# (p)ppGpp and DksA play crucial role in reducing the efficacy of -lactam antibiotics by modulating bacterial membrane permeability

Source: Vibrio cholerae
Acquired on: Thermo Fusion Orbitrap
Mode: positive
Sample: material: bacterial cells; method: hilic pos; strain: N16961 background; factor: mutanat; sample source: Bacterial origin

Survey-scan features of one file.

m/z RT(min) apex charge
408.7410 12.17 5.0e3 -
610.6330 12.17 4.7e3 -
420.6730 12.17 4.6e3 -
282.2792 12.20 6.3e3 -
392.6518 12.20 5.3e3 -
97.1013 12.23 4.4e3 -
394.3469 12.26 7.5e3 -
269.2476 12.29 4.4e3 -
458.6290 12.32 6.8e3 -
562.6273 12.32 6.3e3 -
544.6559 12.32 5.4e3 -
658.5407 12.32 4.4e3 -
175.1329 12.35 9.5e3 -
263.2492 12.35 8.4e3 -
306.2720 12.35 5.1e3 -
390.7177 12.35 4.7e3 -
306.3004 12.38 1.2e4 -
276.2533 12.41 7.5e3 -
424.6968 12.41 6.4e3 -
98.0714 12.41 5.6e3 -
114.0663 12.41 5.6e3 -
218.8600 12.41 5.5e3 -
234.8914 12.41 4.5e3 -
355.0116 12.44 4.7e3 -
195.1228 12.47 1.1e4 -
222.1125 12.47 6.3e3 -
340.6856 12.47 4.7e3 -
215.1256 12.50 4.8e3 -
392.6578 12.53 5.0e3 -
200.8939 12.58 6.3e3 -
374.7439 12.58 5.6e3 -
320.2796 12.58 4.5e3 -
398.6440 12.61 4.7e3 -
317.1151 12.64 8.1e3 -
468.5818 12.64 5.8e3 -
466.6817 12.64 5.2e3 -
185.1172 12.64 5.2e3 -
252.9189 12.64 4.8e3 -
538.1627 12.64 4.7e3 -
146.1652 12.67 1.2e4 -
175.1329 12.70 1.2e4 -
200.1281 12.70 5.9e3 -
520.6294 12.70 5.1e3 -
223.1693 12.70 4.8e3 -
610.6333 12.70 4.5e3 -
179.1278 12.73 5.0e3 -
250.8079 12.76 1.5e4 -
510.6767 12.79 5.6e3 -
195.1228 12.82 9.5e3 -
235.1905 12.82 5.5e3 -
584.6093 12.82 5.2e3 -
486.5533 12.82 4.5e3 -
138.9195 12.85 5.7e3 -
332.8110 12.88 6.3e3 -
570.6797 12.88 6.2e3 -
94.9297 12.91 4.8e4 -
344.7432 12.91 7.1e3 -
150.0267 12.94 5.0e3 -
345.0871 12.94 4.7e3 -
191.1278 12.97 5.1e3 -
227.2006 12.97 4.9e3 -
167.0485 13.00 5.3e3 -
380.7070 13.00 4.8e3 -
134.0812 13.03 5.6e3 -
274.2459 13.03 5.0e3 -
562.6274 13.03 4.6e3 -
168.1231 13.03 4.5e3 -
268.1041 13.06 6.1e3 -
204.2264 13.12 4.9e3 -
484.5559 13.12 4.9e3 -
315.2121 13.12 4.8e3 -
278.9556 13.15 1.0e4 -
243.2320 13.15 5.0e3 -
288.2534 13.15 4.9e3 -
111.0805 13.15 4.4e3 -
170.1288 13.18 4.4e3 -
175.1329 13.21 1.1e4 -
263.2493 13.23 9.3e3 -
84.0809 13.23 4.4e3 -
684.2030 13.26 6.6e3 -
139.1118 13.30 5.1e4 -
203.0811 13.30 2.5e4 -
203.0855 13.30 1.7e4 -
350.7642 13.30 8.1e3 -
195.1227 13.33 9.0e3 -
248.2302 13.33 5.3e3 -
152.0707 13.36 5.2e3 -
102.0551 13.36 4.7e3 -
253.2163 13.36 4.7e3 -
183.1016 13.36 4.6e3 -
173.1172 13.39 4.7e3 -
486.5532 13.42 4.4e3 -
181.0285 13.45 5.1e4 -
270.8849 13.45 6.1e3 -
368.8620 13.45 5.8e3 -
116.0529 13.45 4.7e3 -
252.8628 13.45 4.4e3 -
388.7202 13.48 6.8e3 -
328.7356 13.48 5.6e3 -
143.0815 13.50 4.4e3 -
176.0931 13.53 5.1e3 -
378.6810 13.53 5.1e3 -
195.1227 13.56 7.3e3 -
546.6533 13.56 6.6e3 -
442.6551 13.56 4.5e3 -
433.2416 13.59 4.9e3 -
248.2301 13.59 4.5e3 -
586.6537 13.59 4.5e3 -
129.1023 13.65 5.1e3 -
219.0176 13.71 4.6e3 -
315.2121 13.77 4.7e3 -
351.3299 13.77 4.6e3 -
308.7719 13.80 6.8e3 -
460.6263 13.80 4.5e3 -
288.7820 13.83 5.3e3 -
572.6771 13.83 4.9e3 -
538.1627 13.83 4.4e3 -
376.7879 13.86 5.3e3 -
450.7207 13.86 4.9e3 -
167.0485 13.86 4.5e3 -
280.9497 13.86 4.4e3 -
263.2494 13.92 8.3e3 -
203.2230 13.95 3.4e4 -
429.0889 13.98 5.7e3 -
195.1228 14.01 9.8e3 -
312.7615 14.04 5.0e3 -
331.0450 14.07 5.2e3 -
450.6161 14.07 4.5e3 -
610.6332 14.10 4.9e3 -
232.8418 14.12 1.1e4 -
252.9189 14.12 4.9e3 -
218.9433 14.12 4.8e3 -
243.2319 14.12 4.5e3 -
175.1328 14.15 9.4e3 -
118.0945 14.15 6.3e3 -
362.7144 14.15 6.2e3 -
186.8283 14.18 1.6e4 -
145.1335 14.18 5.2e3 -
252.8055 14.21 7.4e3 -
406.7436 14.21 4.8e3 -
143.0815 14.21 4.5e3 -
294.9294 14.24 2.1e4 -
126.0550 14.27 5.4e3 -
282.8397 14.30 5.0e3 -
188.1281 14.30 4.5e3 -
508.6792 14.33 5.3e3 -
284.8053 14.33 4.4e3 -
392.6577 14.36 5.5e3 -
328.7356 14.36 5.1e3 -
274.2459 14.39 5.8e3 -
132.0656 14.42 7.7e3 -
510.6765 14.42 5.1e3 -
334.8646 14.42 4.7e3 -
173.1172 14.42 4.7e3 -
214.8499 14.42 4.4e3 -
289.2738 14.45 3.1e4 -
402.6680 14.48 6.2e3 -
248.7814 14.48 4.8e3 -
236.8314 14.51 4.7e3 -
344.7432 14.51 4.4e3 -
141.0053 14.54 6.6e3 -
195.1228 14.57 9.7e3 -
219.1744 14.60 4.6e3 -
277.2653 14.63 2.3e4 -
611.1847 14.63 6.0e3 -
169.0374 14.63 5.0e3 -
123.0554 14.66 3.7e4 -
314.7876 14.66 8.1e3 -
306.2640 14.66 5.9e3 -
280.9497 14.69 4.6e3 -
195.1224 14.72 8.0e3 -
315.2122 14.72 4.8e3 -
129.1023 14.75 5.3e3 -
175.1329 14.77 1.1e4 -
546.6533 14.77 5.5e3 -
378.6751 14.77 4.5e3 -
429.0888 14.80 5.4e3 -
328.7356 14.80 4.6e3 -
123.0918 14.83 8.7e3 -
157.0860 14.83 4.7e3 -
331.0449 14.83 4.4e3 -
122.0813 14.86 6.3e4 -
262.9780 14.86 6.3e3 -
270.8849 14.86 6.0e3 -
294.2914 14.86 5.1e3 -
175.1635 14.89 6.6e3 -
408.7411 14.89 4.6e3 -
276.2533 14.98 7.1e3 -
227.1754 14.98 4.5e3 -
272.2585 14.98 4.4e3 -
253.2163 15.04 5.3e3 -
168.1231 15.07 4.7e3 -
176.0931 15.07 4.6e3 -
174.1601 15.10 6.3e4 -
276.8316 15.10 6.6e3 -
315.2121 15.10 4.5e3 -
114.0663 15.13 5.6e3 -
610.6331 15.16 5.1e3 -
110.0601 15.16 4.4e3 -
289.1412 15.19 5.3e3 -
